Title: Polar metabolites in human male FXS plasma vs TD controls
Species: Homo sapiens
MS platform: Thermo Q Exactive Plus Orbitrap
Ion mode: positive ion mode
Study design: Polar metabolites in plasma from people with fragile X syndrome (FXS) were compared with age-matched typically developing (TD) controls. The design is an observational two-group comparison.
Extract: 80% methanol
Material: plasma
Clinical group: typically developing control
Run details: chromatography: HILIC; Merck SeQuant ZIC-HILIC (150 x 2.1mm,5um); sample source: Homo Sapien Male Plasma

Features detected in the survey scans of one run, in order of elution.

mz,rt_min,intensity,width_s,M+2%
279.093,2.09,4.9e5,10,-
78.174,2.09,3.2e5,10,-
504.307,2.09,2.6e5,11,-
140.011,2.09,2.5e5,18,-
77.950,2.09,1.9e5,13,-
528.308,2.09,1.5e5,9,-
75.060,2.09,1.4e5,13,-
717.589,2.09,1.4e5,37,-
78.286,2.09,1.2e5,7,-
365.206,2.09,1.2e5,6,-
526.292,2.11,5.8e5,10,-
550.386,2.11,5.4e5,11,-
647.511,2.11,3.9e5,10,-
572.369,2.11,3.1e5,14,-
799.668,2.11,1.6e5,10,-
538.419,2.11,1.5e5,17,-
538.386,2.14,3.4e5,13,-
160.042,2.14,3.4e5,8,-
438.297,2.14,3.0e5,13,-
757.620,2.14,2.4e5,34,-
800.613,2.14,1.6e5,20,-
131.091,2.14,1.3e5,10,-
548.370,2.16,6.3e5,13,-
811.664,2.16,3.9e5,36,-
506.360,2.16,3.6e5,11,-
790.619,2.16,3.0e5,34,-
130.083,2.16,2.5e5,13,-
268.263,2.16,2.1e5,10,-
284.128,2.16,2.1e5,14,-
500.274,2.16,1.5e5,13,-
731.605,2.18,3.9e5,37,-
502.330,2.18,2.8e5,14,-
258.279,2.18,2.4e5,11,-
124.084,2.21,6.5e5,13,-
508.339,2.21,5.9e5,14,-
534.295,2.21,4.1e5,20,-
398.325,2.21,2.2e5,13,-
71.072,2.21,1.7e5,10,-
759.634,2.23,4.3e5,55,-
372.310,2.23,3.3e5,11,-
289.118,2.23,2.6e5,13,-
272.258,2.23,2.3e5,10,-
87.287,2.23,1.7e5,17,-
495.982,2.23,1.6e5,10,-
124.334,2.23,1.6e5,9,-
230.247,2.25,6.5e5,10,-
274.274,2.25,4.4e5,14,-
244.190,2.25,3.4e5,11,-
87.063,2.25,2.1e5,14,-
371.326,2.25,2.0e5,14,-
318.133,2.25,1.8e5,6,-
368.279,2.28,4.4e5,10,-
476.307,2.28,3.0e5,7,-
304.248,2.28,2.7e5,9,-
540.365,2.28,1.6e5,7,-
358.294,2.28,1.2e5,7,-
366.263,2.28,9.1e4,7,-
301.285,2.30,4.0e5,10,-
432.279,2.30,3.3e5,9,-
814.685,2.30,3.1e5,41,-
302.138,2.30,2.9e5,14,-
333.144,2.30,2.1e5,10,-
78.174,2.30,2.0e5,21,-
228.195,2.30,1.4e5,7,-
279.170,2.30,1.4e5,11,-
343.295,2.33,6.2e5,10,-
388.253,2.33,3.9e5,9,-
124.076,2.33,3.4e5,16,-
732.607,2.33,1.9e5,41,-
240.232,2.33,1.8e5,9,-
84.620,2.33,1.5e5,17,-
583.254,2.33,1.5e5,18,-
743.577,2.33,1.4e5,17,-
344.227,2.35,5.1e5,9,-
342.336,2.35,3.5e5,74,-
340.248,2.35,2.5e5,9,-
356.279,2.35,2.4e5,10,-
327.201,2.35,2.2e5,6,-
417.154,2.35,1.6e5,7,-
813.681,2.37,5.6e5,48,-
440.276,2.37,2.3e5,9,-
135.117,2.37,2.1e5,11,-
330.263,2.37,2.0e5,11,-
245.185,2.37,2.0e5,9,-
211.144,2.37,1.5e5,10,-
458.347,2.37,1.5e5,7,-
244.227,2.37,1.5e5,7,-
211.180,2.37,1.3e5,44,-
90.066,2.37,1.1e5,13,-
234.133,2.37,1.1e5,9,-
167.118,2.37,8.9e4,17,-
283.175,2.40,6.4e5,7,-
300.201,2.40,5.1e5,7,-
166.050,2.40,4.9e5,7,-
456.331,2.40,4.2e5,9,-
146.063,2.40,3.1e5,7,-
386.289,2.40,2.9e5,9,-
153.127,2.40,2.8e5,10,-
212.164,2.40,2.3e5,9,-
388.305,2.40,2.1e5,7,-
